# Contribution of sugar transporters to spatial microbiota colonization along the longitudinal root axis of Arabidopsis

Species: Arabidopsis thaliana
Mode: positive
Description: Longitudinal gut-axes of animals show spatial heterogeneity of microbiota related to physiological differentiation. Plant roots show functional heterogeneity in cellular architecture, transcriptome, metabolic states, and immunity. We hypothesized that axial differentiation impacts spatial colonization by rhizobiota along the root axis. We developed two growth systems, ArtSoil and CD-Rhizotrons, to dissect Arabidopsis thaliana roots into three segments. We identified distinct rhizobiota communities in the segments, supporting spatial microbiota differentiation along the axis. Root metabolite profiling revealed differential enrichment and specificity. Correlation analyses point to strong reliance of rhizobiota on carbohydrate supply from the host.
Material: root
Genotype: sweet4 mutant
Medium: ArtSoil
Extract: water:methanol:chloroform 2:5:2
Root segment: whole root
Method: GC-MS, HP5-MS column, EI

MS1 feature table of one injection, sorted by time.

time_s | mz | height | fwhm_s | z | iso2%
885 | 331.1 | 4.1e3 | 3 | - | -
885 | 345.1 | 3.8e3 | 2 | - | -
885 | 259.1 | 3.5e3 | 2 | - | -
885 | 99.0 | 3.4e3 | 3 | - | -
885 | 82.0 | 3.4e3 | 2 | - | -
885 | 66.9 | 3.4e3 | 3 | - | -
885 | 144.0 | 3.3e3 | 2 | - | -
885 | 390.2 | 3.2e3 | 2 | 1 | -
885 | 260.1 | 3.2e3 | 2 | - | -
885 | 70.0 | 2.9e3 | 3 | - | -
885 | 240.1 | 2.9e3 | 2 | - | -
885 | 334.1 | 2.7e3 | 2 | - | -
885 | 152.0 | 2.7e3 | 2 | - | -
885 | 330.1 | 2.6e3 | 2 | - | -
885 | 422.2 | 2.4e3 | 2 | 1 | 25
885 | 342.1 | 2.3e3 | 2 | - | -
885 | 271.0 | 2.1e3 | 2 | - | -
885 | 389.2 | 2.0e3 | 2 | - | -
885 | 198.0 | 2.0e3 | 2 | - | -
885 | 180.0 | 1.5e3 | 2 | - | -
885 | 286.0 | 1.5e3 | 2 | - | -
885 | 249.0 | 1.4e3 | 6 | - | -
885 | 464.3 | 5.1e3 | 2 | 1 | -
885 | 304.1 | 3.0e3 | 2 | - | -
885 | 448.2 | 2.3e3 | 2 | - | -
885 | 316.1 | 2.2e3 | 2 | - | -
885 | 336.1 | 2.0e3 | 2 | - | -
885 | 359.1 | 2.0e3 | 2 | - | -
885 | 168.0 | 2.0e3 | 2 | - | -
885 | 346.1 | 1.9e3 | 3 | - | -
885 | 554.3 | 1.8e3 | 2 | 1 | -
885 | 434.1 | 1.7e3 | 2 | - | -
885 | 196.0 | 1.6e3 | 2 | - | -
885 | 360.1 | 1.5e3 | 2 | - | -
888 | 329.1 | 1.8e3 | 2 | - | -
888 | 313.2 | 1.6e3 | 2 | - | -
888 | 230.1 | 8.1e3 | 2 | - | -
888 | 128.0 | 7.1e3 | 2 | - | -
888 | 200.1 | 3.5e3 | 2 | - | -
888 | 140.0 | 2.7e3 | 2 | - | -
888 | 228.1 | 2.9e3 | 2 | - | -
888 | 434.2 | 2.1e3 | 1 | - | -
888 | 214.0 | 1.9e3 | 2 | - | -
888 | 188.1 | 4.1e3 | 2 | - | -
889 | 518.3 | 2.4e3 | 1 | 1 | 25
889 | 428.2 | 1.8e3 | 1 | 1 | 24
889 | 273.1 | 1.7e3 | 2 | - | -
889 | 344.1 | 1.5e3 | 2 | - | -
889 | 303.1 | 4.0e3 | 2 | 1 | -
889 | 154.1 | 6.3e3 | 2 | - | -
889 | 254.1 | 2.2e3 | 2 | - | -
890 | 110.0 | 1.7e3 | 3 | - | -
891 | 242.0 | 3.1e3 | 2 | - | -
892 | 316.0 | 1.7e3 | 2 | - | -
892 | 389.1 | 1.8e3 | 2 | - | -
892 | 132.0 | 4.4e3 | 2 | - | -
893 | 299.2 | 6.1e3 | 2 | 1 | 13
893 | 145.0 | 2.3e3 | 4 | - | -
894 | 324.1 | 2.1e3 | 2 | - | -
894 | 293.1 | 3.5e3 | 2 | - | -
894 | 308.1 | 2.3e3 | 2 | - | -
894 | 210.1 | 2.1e3 | 2 | - | -
894 | 135.0 | 2.0e3 | 4 | - | -
894 | 204.1 | 1.3e4 | 2 | - | -
894 | 229.1 | 1.3e4 | 2 | - | -
894 | 189.0 | 1.2e4 | 2 | - | -
894 | 277.1 | 5.0e3 | 2 | - | -
894 | 305.1 | 4.8e3 | 2 | - | -
894 | 235.1 | 4.6e3 | 2 | 1 | 13
894 | 221.1 | 3.3e3 | 3 | - | -
894 | 163.0 | 3.2e3 | 2 | 1 | -
894 | 162.0 | 2.8e3 | 2 | - | -
894 | 177.0 | 2.8e3 | 2 | - | -
894 | 203.0 | 2.5e3 | 3 | - | -
894 | 292.1 | 2.2e3 | 2 | - | -
894 | 175.0 | 2.1e3 | 2 | - | -
894 | 278.1 | 2.0e3 | 2 | - | -
894 | 83.0 | 1.9e3 | 4 | - | -
894 | 376.1 | 1.9e3 | 2 | 1 | -
894 | 274.1 | 1.9e3 | 2 | - | -
894 | 246.1 | 1.7e3 | 2 | - | -
894 | 161.1 | 1.1e4 | 2 | - | -
894 | 89.0 | 7.5e3 | 3 | - | -
894 | 233.1 | 7.2e3 | 2 | - | -
894 | 307.1 | 6.2e3 | 2 | - | -
894 | 191.0 | 6.2e3 | 2 | 1 | -
894 | 201.1 | 6.0e3 | 2 | - | -
894 | 230.1 | 4.5e3 | 2 | - | -
894 | 190.0 | 3.6e3 | 2 | - | -
894 | 231.1 | 3.3e3 | 2 | - | -
894 | 268.1 | 2.7e3 | 2 | - | -
894 | 234.1 | 2.5e3 | 2 | - | -
894 | 102.0 | 2.3e3 | 3 | - | -
894 | 172.0 | 2.1e3 | 3 | - | -
894 | 186.0 | 2.0e3 | 2 | - | -
894 | 169.0 | 2.0e3 | 2 | - | -
894 | 173.0 | 1.7e3 | 3 | - | -
894 | 232.0 | 1.6e3 | 3 | - | -
895 | 291.1 | 5.1e3 | 2 | - | -
895 | 214.0 | 2.3e3 | 2 | - | -
895 | 306.1 | 2.2e3 | 2 | - | -
895 | 244.0 | 1.6e3 | 3 | - | -
895 | 202.0 | 4.8e3 | 2 | - | -
895 | 328.1 | 2.0e3 | 2 | - | -
897 | 280.1 | 5.5e3 | 2 | - | -
897 | 281.1 | 2.6e3 | 2 | - | -
897 | 354.1 | 1.6e3 | 2 | - | -
897 | 179.0 | 3.4e3 | 2 | - | -
898 | 245.1 | 3.6e3 | 2 | - | -
898 | 390.1 | 1.8e3 | 2 | 1 | 17
898 | 299.2 | 3.0e3 | 2 | - | -
900 | 205.1 | 1.2e4 | 2 | 1 | -
900 | 244.1 | 1.0e4 | 2 | - | -
901 | 307.1 | 1.7e3 | 2 | - | -
901 | 319.2 | 8.6e3 | 2 | 1 | 16
904 | 330.0 | 1.6e3 | 2 | - | -
904 | 346.1 | 1.7e3 | 2 | - | -
904 | 175.0 | 1.6e3 | 3 | - | -
904 | 462.1 | 1.6e3 | 2 | 1 | 29
904 | 160.0 | 2.9e3 | 2 | - | -
904 | 229.0 | 1.6e3 | 3 | - | -
905 | 319.1 | 3.0e3 | 2 | - | -
905 | 143.0 | 2.7e3 | 4 | - | -
905 | 259.0 | 1.6e3 | 3 | - | -
905 | 333.1 | 6.5e3 | 2 | - | -
905 | 334.1 | 2.9e3 | 3 | - | -
905 | 331.1 | 1.5e3 | 4 | - | -
905 | 205.1 | 6.0e3 | 3 | 1 | -
906 | 332.1 | 1.2e4 | 2 | - | -
907 | 204.1 | 3.8e3 | 3 | - | -
907 | 450.2 | 1.8e3 | 4 | - | -
907 | 415.0 | 1.7e3 | 2 | 1 | -
908 | 281.1 | 9.6e3 | 2 | 1 | 20
908 | 355.0 | 4.2e3 | 2 | 1 | 26
908 | 341.0 | 3.6e3 | 2 | 1 | 28
908 | 504.1 | 2.2e3 | 2 | - | -
908 | 222.0 | 1.7e3 | 2 | - | -
908 | 221.0 | 6.3e3 | 2 | - | -
908 | 429.1 | 4.0e3 | 2 | 1 | -
908 | 503.1 | 3.6e3 | 2 | - | -
910 | 361.1 | 2.1e3 | 2 | - | -
910 | 217.1 | 8.2e3 | 3 | - | -
911 | 319.1 | 2.2e3 | 2 | 1 | -
913 | 243.1 | 1.6e3 | 4 | - | -
914 | 229.0 | 1.6e3 | 4 | - | -
914 | 331.1 | 1.7e3 | 3 | - | -
917 | 227.1 | 3.2e3 | 2 | - | -
917 | 353.1 | 1.8e3 | 1 | 1 | 26
919 | 333.1 | 2.9e3 | 2 | 1 | 25
919 | 292.1 | 2.8e3 | 3 | 1 | 19
919 | 319.1 | 2.6e3 | 3 | 1 | 22
920 | 219.1 | 2.7e3 | 2 | 1 | -
920 | 221.0 | 2.0e3 | 2 | - | -
920 | 243.0 | 1.5e3 | 2 | - | -
920 | 218.1 | 5.4e3 | 2 | - | -
920 | 189.1 | 3.6e3 | 2 | - | -
920 | 305.1 | 2.3e3 | 4 | - | -
920 | 231.0 | 2.1e3 | 2 | - | -
920 | 129.0 | 4.6e3 | 2 | - | -
920 | 361.1 | 2.2e3 | 2 | - | -
923 | 291.1 | 3.2e3 | 2 | - | -
923 | 247.0 | 1.6e3 | 2 | 1 | -
923 | 157.0 | 2.0e3 | 2 | - | -
923 | 247.1 | 1.5e3 | 2 | 1 | -
926 | 293.2 | 8.4e3 | 2 | 1 | 11
927 | 156.0 | 2.0e3 | 2 | - | -
928 | 211.0 | 3.5e3 | 2 | 1 | -
928 | 243.0 | 2.0e3 | 2 | - | -
928 | 340.0 | 1.8e3 | 2 | - | -
929 | 201.1 | 2.1e3 | 6 | - | -
929 | 332.1 | 2.8e3 | 2 | - | -
929 | 190.1 | 2.4e3 | 2 | - | -
929 | 110.0 | 1.5e3 | 5 | - | -
929 | 327.0 | 1.4e3 | 2 | 1 | -
930 | 411.1 | 1.8e3 | 2 | - | -
931 | 116.0 | 6.7e3 | 2 | - | -
932 | 161.1 | 3.4e3 | 2 | 1 | -
932 | 361.2 | 3.1e3 | 2 | - | -
932 | 144.0 | 1.9e3 | 3 | - | -
932 | 160.1 | 4.9e3 | 2 | - | -
932 | 374.3 | 1.8e3 | 2 | 1 | -
933 | 129.0 | 9.4e3 | 2 | - | -
933 | 423.2 | 2.0e3 | 2 | - | -
933 | 158.0 | 1.7e3 | 3 | - | -
933 | 203.0 | 1.6e3 | 2 | - | -
933 | 175.0 | 1.6e3 | 2 | - | -
933 | 307.1 | 1.2e4 | 2 | 1 | 11
933 | 277.1 | 9.9e3 | 2 | 1 | 19
933 | 191.1 | 8.5e3 | 3 | 1 | 16
933 | 291.1 | 4.1e3 | 2 | - | -
933 | 345.1 | 3.4e3 | 2 | - | -
933 | 220.0 | 2.5e3 | 2 | - | -
933 | 332.1 | 2.4e3 | 2 | - | -
933 | 189.0 | 1.3e4 | 2 | - | -
933 | 204.1 | 9.9e3 | 2 | - | -
933 | 359.2 | 8.5e3 | 2 | 1 | -
933 | 433.2 | 7.8e3 | 2 | 1 | -
933 | 157.1 | 7.6e3 | 2 | - | -
933 | 331.1 | 6.1e3 | 2 | - | -
933 | 435.2 | 5.9e3 | 2 | 1 | -
